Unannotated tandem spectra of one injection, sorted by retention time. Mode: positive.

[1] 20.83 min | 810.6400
m/z 184.0351; 100% / 750.5399; 34% / 751.5112; 14% / 792.7310; 8% / 185.0774; 7% / 626.5065; 7% / 791.6335; 6% / 630.6764; 4% / 749.7519; 3% / 627.6234; 3%.

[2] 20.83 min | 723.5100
m/z 664.4671; 100% / 663.4022; 51% / 599.5540; 13% / 598.4987; 13% / 184.0997; 11% / 705.6014; 7% / 706.6235; 6% / 607.3282; 6% / 608.4653; 5% / 665.4631; 4% / 625.5038; 3% / 185.2125; 2%.

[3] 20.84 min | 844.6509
m/z 785.5203; 100% / 786.5702; 57% / 183.9819; 36% / 659.5262; 35% / 661.5781; 6% / 812.9322; 4% / 826.5072; 4% / 550.3093; 4% / 268.2893; 3% / 502.3428; 3% / 784.4753; 3% / 703.4776; 2% / 686.4607; 2%.

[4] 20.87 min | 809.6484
m/z 183.9841; 100% / 749.4167; 75% / 750.4316; 48% / 791.5397; 14% / 625.5447; 13% / 626.4748; 9%.

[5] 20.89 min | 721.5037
m/z 184.0729; 100% / 185.0766; 29% / 186.0772; 17% / 124.9997; 2%.

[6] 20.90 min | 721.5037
m/z 184.0590; 100% / 185.0881; 33% / 186.1225; 17% / 480.4001; 6% / 479.5007; 3% / 478.3936; 3% / 597.3250; 2% / 580.4368; 2% / 282.2792; 2% / 703.6219; 2%.

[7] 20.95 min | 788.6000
m/z 183.9700; 100% / 184.9621; 21% / 185.9519; 4% / 504.1850; 2%.

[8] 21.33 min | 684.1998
m/z 341.0172; 100% / 355.0692; 56% / 359.0278; 43% / 221.0840; 42% / 429.0880; 35% / 149.0446; 19% / 281.0507; 18% / 225.0425; 17% / 400.9839; 16% / 207.0320; 12% / 147.0654; 12% / 266.9986; 11% / 285.0093; 10% / 239.0947; 8% / 299.0611; 8% / 475.0027; 7% / 223.0633; 5% / 418.9946; 3% / 295.1026; 3% / 415.0362; 3% / 489.0538; 2%.

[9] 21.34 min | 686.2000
m/z 343.0152; 100% / 341.0174; 98% / 357.0674; 65% / 221.0841; 63% / 355.0694; 56% / 342.0179; 55% / 431.0861; 49% / 361.0258; 46% / 359.0283; 41% / 149.0446; 35% / 356.0702; 31% / 225.0429; 28% / 147.0654; 24% / 429.0881; 24% / 360.0287; 23% / 223.0794; 22% / 281.0509; 22% / 402.9818; 18% / 207.0321; 18% / 430.0889; 18% / 222.0848; 17% / 266.9989; 16% / 283.0481; 14% / 285.0092; 13% / 239.0949; 11% / 400.9828; 11% / 477.0013; 9% / 299.0612; 9%.

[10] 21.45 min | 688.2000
m/z 343.0145; 100% / 357.0665; 58% / 361.0251; 51% / 342.0168; 43% / 345.0130; 42% / 344.0148; 40% / 221.0836; 39% / 223.0797; 34% / 149.0446; 33% / 341.0167; 32% / 431.0855; 28% / 433.0842; 27% / 358.0666; 27% / 356.0704; 24% / 359.0618; 22% / 363.0237; 19% / 362.0256; 18% / 225.0438; 17% / 227.0389; 17% / 222.0847; 16% / 207.0318; 16% / 355.0689; 16% / 147.0652; 15% / 283.0468; 15% / 402.9821; 15% / 287.0072; 14% / 432.0888; 14% / 360.0282; 13%.

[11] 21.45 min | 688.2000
m/z 431.0355; 100% / 433.0346; 93% / 432.0315; 61% / 357.0349; 21% / 430.0466; 20% / 343.0575; 15% / 429.0686; 13% / 358.0925; 10% / 358.9905; 10% / 355.0045; 9% / 343.9648; 7% / 345.0142; 6% / 341.0276; 5% / 341.9995; 5% / 356.0688; 5% / 449.1054; 3% / 221.0697; 2% / 268.9808; 2% / 297.2276; 2% / 283.0540; 2%.

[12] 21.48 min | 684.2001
m/z 341.0172; 100% / 355.0691; 55% / 359.0279; 44% / 221.0840; 40% / 429.0881; 35% / 149.0446; 19% / 281.0508; 18% / 225.0426; 17% / 400.9838; 15% / 207.0321; 13% / 147.0653; 12% / 285.0093; 11% / 266.9986; 11% / 239.0947; 8% / 299.0614; 7% / 475.0026; 7% / 223.0635; 5% / 415.0369; 3% / 295.1029; 3% / 489.0551; 3% / 324.9861; 2% / 418.9948; 2%.

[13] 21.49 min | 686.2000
m/z 343.0146; 100% / 341.0168; 100% / 221.0836; 64% / 342.0170; 57% / 357.0669; 48% / 361.0252; 42% / 355.0685; 40% / 359.0276; 39% / 149.0444; 39% / 431.0853; 33% / 225.0423; 31% / 356.0700; 27% / 147.0652; 24% / 281.0500; 22% / 360.0279; 22% / 223.0790; 20% / 207.0320; 18% / 402.9814; 18% / 429.0875; 16% / 266.9977; 15% / 222.0837; 15% / 430.0891; 14% / 285.0097; 13% / 283.0480; 12% / 287.0067; 10% / 227.0387; 10% / 299.0605; 9% / 401.9852; 9%.

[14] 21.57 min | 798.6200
m/z 184.0153; 100% / 185.0056; 13%.

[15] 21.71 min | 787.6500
m/z 184.0347; 100% / 185.0461; 18% / 769.6888; 10% / 186.0481; 7% / 768.7289; 3%.

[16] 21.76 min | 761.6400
m/z 184.0082; 100% / 185.0347; 26% / 743.5165; 17% / 186.0258; 9%.

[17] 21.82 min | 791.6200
m/z 184.0730; 100% / 185.0765; 29% / 186.0773; 19% / 124.9995; 4% / 187.0808; 2%.

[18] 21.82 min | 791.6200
m/z 184.0138; 100% / 185.0192; 32% / 186.0204; 17%.

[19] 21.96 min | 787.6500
m/z 183.9842; 100% / 184.9774; 28% / 769.6563; 13% / 185.9766; 7% / 768.6179; 4%.

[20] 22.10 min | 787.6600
m/z 184.0003; 100% / 184.9849; 23% / 769.6189; 11% / 186.0235; 7% / 768.5616; 4%.

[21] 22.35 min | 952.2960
m/z 903.2123; 100% / 237.0536; 21% / 902.3293; 14% / 681.1446; 7% / 311.0954; 3% / 607.1638; 3%.

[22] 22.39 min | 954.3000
m/z 237.0790; 100% / 238.0794; 23% / 239.0755; 18% / 311.0975; 5% / 163.0603; 4% / 207.0688; 4% / 223.0640; 4% / 312.0976; 2%.

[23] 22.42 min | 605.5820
m/z 588.4855; 100% / 299.2656; 94% / 570.5482; 89% / 346.3559; 75% / 569.6758; 6% / 300.2512; 5% / 345.3254; 4% / 586.6326; 3% / 589.1194; 2%.

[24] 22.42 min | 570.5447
m/z 272.2761; 100% / 225.1170; 55% / 299.2169; 41% / 254.2503; 26% / 328.2978; 15% / 134.9778; 13% / 271.2816; 12% / 496.4655; 8% / 137.0204; 7% / 149.0526; 7% / 123.0094; 6% / 121.0054; 6% / 158.1476; 5% / 207.2639; 5% / 151.0533; 4% / 172.2208; 4% / 253.2655; 4% / 272.9425; 4% / 163.0894; 4% / 125.1063; 3% / 514.5637; 3% / 135.9972; 3% / 327.3393; 3% / 139.0661; 3% / 165.0386; 2% / 283.3307; 2%.

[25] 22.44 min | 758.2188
m/z 281.0506; 100% / 341.0170; 74% / 415.0357; 48% / 221.0839; 46% / 299.0609; 45% / 355.0690; 42% / 149.0445; 42% / 359.0277; 31% / 147.0653; 26% / 225.0424; 18% / 429.0879; 17% / 207.0319; 13% / 326.9650; 13% / 184.0729; 12% / 344.9754; 9% / 239.0946; 9% / 266.9984; 9% / 285.0090; 8% / 475.0026; 7% / 400.9839; 5% / 295.1024; 4% / 503.1070; 4% / 223.0630; 3% / 167.0551; 3% / 460.9504; 2%.

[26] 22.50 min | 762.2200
m/z 283.1047; 100% / 507.1127; 88% / 505.0867; 82% / 281.0769; 75% / 638.6108; 61% / 506.0763; 60% / 431.0895; 58% / 282.0705; 56% / 184.0670; 49% / 433.0823; 36% / 284.0864; 32% / 285.1429; 28% / 432.0845; 26% / 504.1459; 23% / 430.0915; 21% / 343.0576; 19% / 300.9942; 17% / 429.1014; 16% / 294.2823; 16% / 417.0631; 14% / 357.1621; 13% / 298.9565; 13% / 341.0471; 12% / 342.1436; 11% / 503.1096; 10% / 359.0661; 9% / 745.1560; 9% / 358.1660; 9%.

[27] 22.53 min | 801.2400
m/z 184.0182; 100% / 184.9991; 17% / 782.6141; 14% / 783.6159; 3%.

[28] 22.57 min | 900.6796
m/z 184.0026; 100% / 840.5720; 23% / 841.5563; 18% / 882.5241; 8% / 881.5895; 6% / 590.4508; 5% / 717.6412; 3% / 839.4853; 3% / 842.6105; 3% / 602.3929; 3% / 603.5170; 3% / 883.5758; 3% / 779.7484; 3% / 780.6578; 2% / 601.2025; 2% / 778.5945; 2%.

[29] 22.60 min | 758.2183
m/z 281.0505; 100% / 341.0170; 76% / 415.0356; 50% / 184.0729; 48% / 221.0839; 45% / 299.0608; 42% / 355.0689; 41% / 149.0445; 40% / 359.0276; 32% / 147.0652; 26% / 225.0424; 17% / 429.0878; 16% / 326.9648; 13% / 207.0321; 13% / 344.9754; 10% / 239.0946; 9% / 285.0094; 7% / 266.9986; 7% / 475.0033; 6% / 400.9852; 4% / 223.0630; 4% / 503.1058; 4% / 295.1033; 3% / 460.9514; 3% / 167.0553; 2%.

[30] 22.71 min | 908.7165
m/z 850.6642; 100% / 823.4722; 98% / 848.4985; 32% / 849.5338; 22% / 725.4897; 21% / 890.7480; 15% / 546.3965; 11% / 790.4856; 10% / 872.5880; 9% / 826.5221; 9% / 570.1910; 8% / 879.6829; 8% / 891.5505; 8% / 520.2817; 8% / 599.3683; 7% / 672.4017; 7% / 627.7114; 6% / 724.7528; 6% / 805.5176; 5% / 878.2252; 5% / 821.6456; 4% / 667.6189; 4% / 687.1562; 4% / 889.5172; 4% / 770.2425; 4% / 521.4717; 4% / 873.4765; 4% / 820.0679; 4%.

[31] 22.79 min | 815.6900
m/z 183.9564; 100% / 184.9543; 26% / 797.5823; 20% / 186.0325; 9% / 796.5777; 3%.

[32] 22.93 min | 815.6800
m/z 183.9932; 100% / 184.9843; 28% / 797.6007; 19% / 185.9884; 10% / 796.7411; 2%.

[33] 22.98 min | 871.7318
m/z 813.6209; 100% / 688.5633; 34% / 786.9020; 21% / 263.1503; 20% / 812.6119; 17% / 633.5343; 16% / 851.6387; 13% / 852.7001; 13% / 269.1461; 11% / 598.4518; 11% / 787.5330; 11% / 689.6058; 10% / 521.4489; 9% / 827.1096; 9% / 811.4665; 7% / 814.7278; 6% / 267.9854; 5% / 580.5059; 5% / 748.7372; 3%.

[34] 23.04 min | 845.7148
m/z 184.0728; 100% / 268.1318; 15% / 185.0765; 11% / 104.1069; 9% / 269.1302; 5% / 182.1995; 5% / 169.9408; 5% / 151.9753; 4% / 94.9683; 4% / 580.1929; 4% / 338.3723; 4% / 416.9052; 4% / 224.7626; 4% / 129.8971; 4% / 691.6095; 4% / 141.9465; 4% / 290.7716; 4% / 746.8619; 4% / 239.1923; 4% / 117.9623; 4% / 125.0013; 4%.

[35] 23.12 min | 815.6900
m/z 184.0044; 100% / 184.9824; 25% / 797.6476; 19% / 185.9909; 11%.

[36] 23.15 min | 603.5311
m/z 265.2360; 100% / 603.5255; 81% / 339.2759; 41% / 247.2345; 27% / 529.5002; 25% / 321.2770; 18% / 135.0345; 12% / 149.0668; 10% / 547.5919; 6% / 511.5918; 5% / 151.0650; 5% / 165.1023; 4% / 163.0617; 4% / 585.5609; 4% / 303.3197; 3% / 177.1576; 2% / 323.2650; 2%.

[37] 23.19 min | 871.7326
m/z 184.0728; 100% / 185.0761; 25% / 104.1063; 12% / 268.1302; 12% / 186.0782; 12% / 688.6064; 11% / 124.9993; 6% / 825.6198; 5% / 521.7530; 5% / 310.9063; 4% / 606.9575; 4% / 253.3112; 4% / 182.9445; 4% / 355.2181; 4%.

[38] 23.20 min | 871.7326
m/z 812.5640; 100% / 813.6009; 50% / 688.6528; 37% / 268.0363; 29% / 787.6257; 27% / 599.0793; 21% / 836.5698; 20% / 183.9874; 18% / 825.6064; 16% / 786.8886; 15% / 811.6277; 15% / 852.4650; 13% / 688.0245; 13% / 835.5346; 11% / 635.2476; 11% / 795.6981; 9% / 800.7891; 8% / 689.4485; 7% / 573.3576; 7% / 862.6541; 6% / 574.4560; 6% / 186.0303; 5% / 630.6062; 5% / 853.6248; 5% / 723.8234; 4% / 834.1871; 4% / 608.5102; 4% / 854.4445; 4%.

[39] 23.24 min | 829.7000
m/z 183.9629; 100% / 184.9306; 29% / 811.5843; 26% / 185.9419; 10%.

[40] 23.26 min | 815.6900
m/z 183.9780; 100% / 184.9807; 18% / 797.6346; 17% / 185.9937; 6%.

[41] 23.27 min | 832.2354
m/z 355.0692; 100% / 281.0507; 59% / 221.0840; 56% / 341.0173; 33% / 149.0446; 28% / 299.0611; 26% / 415.0359; 24% / 285.0093; 19% / 266.9986; 18% / 147.0654; 18% / 225.0425; 15% / 400.9841; 15% / 359.0279; 14% / 239.0947; 11% / 207.0320; 10% / 326.9652; 10% / 344.9758; 7% / 429.0883; 5% / 418.9945; 3% / 184.0729; 2% / 295.1030; 2% / 167.0552; 2% / 460.9512; 2%.

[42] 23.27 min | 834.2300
m/z 355.0690; 100% / 357.0669; 69% / 221.0839; 54% / 356.0699; 50% / 281.0505; 47% / 149.0445; 24% / 341.0170; 20% / 283.0479; 20% / 299.0609; 20% / 415.0354; 19% / 417.0343; 18% / 282.0509; 18% / 147.0652; 14% / 343.0147; 14% / 222.0841; 13% / 239.0943; 12% / 225.0424; 12% / 223.0799; 11% / 416.0355; 11% / 342.0173; 9% / 431.0857; 9% / 359.0281; 9% / 301.0585; 9% / 207.0319; 9% / 429.0874; 7% / 300.0617; 7% / 266.9984; 7% / 285.0088; 7%.

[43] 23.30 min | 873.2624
m/z 813.5451; 100% / 814.3845; 86% / 268.2038; 55% / 855.7165; 22% / 788.6460; 16% / 597.2617; 13% / 785.2476; 13% / 854.5593; 13% / 689.8079; 11% / 575.3998; 11% / 481.1912; 10% / 801.5317; 10% / 829.4565; 9% / 731.7202; 9% / 802.5352; 8% / 806.7722; 8% / 769.4582; 7% / 207.9558; 6% / 226.9278; 6% / 724.6436; 6% / 538.3513; 5% / 672.6059; 5% / 560.2943; 5% / 680.4424; 5% / 782.6144; 4% / 837.7748; 4% / 241.0248; 4%.

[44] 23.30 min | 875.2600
m/z 183.9996; 100% / 815.5874; 99% / 816.5966; 67% / 845.4084; 33% / 528.2983; 28% / 692.5884; 24% / 550.3679; 19% / 857.6346; 19% / 411.3585; 15% / 795.6183; 13% / 695.2986; 13% / 824.6271; 12% / 670.7892; 12% / 750.5529; 11% / 791.7071; 9% / 856.6862; 8% / 697.2029; 8% / 551.4346; 7% / 850.6995; 6% / 849.8062; 5% / 587.1129; 5% / 835.5798; 4% / 838.5819; 3%.

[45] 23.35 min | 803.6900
m/z 183.9594; 100% / 184.9608; 24% / 785.5673; 10% / 784.5450; 8% / 185.9791; 5%.

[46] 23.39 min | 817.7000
m/z 184.0101; 100% / 185.0127; 27% / 761.4984; 15% / 799.7016; 11% / 186.0150; 10%.

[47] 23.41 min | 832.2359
m/z 355.0688; 100% / 281.0504; 53% / 221.0838; 48% / 184.0728; 31% / 341.0170; 30% / 149.0444; 24% / 299.0608; 24% / 415.0352; 22% / 147.0651; 17% / 400.9836; 16% / 359.0272; 15% / 285.0089; 14% / 225.0422; 14% / 266.9981; 13% / 239.0946; 10% / 207.0319; 10% / 326.9646; 9% / 344.9764; 6% / 429.0878; 6% / 185.0763; 3% / 489.0539; 3% / 418.9933; 2% / 295.1022; 2%.

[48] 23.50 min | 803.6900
m/z 184.0013; 100% / 184.9983; 18% / 784.5856; 13% / 785.6212; 6% / 186.0119; 3%.

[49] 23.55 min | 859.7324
m/z 475.3478; 100% / 474.2953; 79% / 841.7637; 75% / 184.1216; 43% / 386.2793; 20% / 829.6780; 15% / 841.1302; 14% / 385.2866; 12% / 799.7850; 12% / 376.3651; 10% / 825.4536; 7% / 800.5988; 7% / 801.7604; 7% / 842.6830; 7% / 603.2688; 7% / 676.5915; 6% / 781.6759; 6% / 828.8812; 5% / 572.5651; 5% / 521.3691; 5% / 823.6172; 4% / 618.5374; 4% / 817.4004; 3% / 780.3702; 3% / 600.7514; 3% / 526.2789; 3% / 824.8270; 3% / 585.5265; 3%.

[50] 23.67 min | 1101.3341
m/z 237.0788; 100% / 238.0791; 21% / 239.0756; 15% / 207.0681; 6% / 311.0982; 5% / 163.0602; 5% / 223.0634; 5% / 225.0420; 2%.

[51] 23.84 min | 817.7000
m/z 183.9782; 100% / 185.0011; 27% / 799.6175; 25% / 693.5788; 10% / 185.9822; 9% / 671.6062; 4%.

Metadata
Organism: Homo sapiens
Instrument: LTQ Velos ETD
Clinical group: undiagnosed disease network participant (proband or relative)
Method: LC-MS/MS lipidomics, positive mode
Material: blood plasma
Dataset: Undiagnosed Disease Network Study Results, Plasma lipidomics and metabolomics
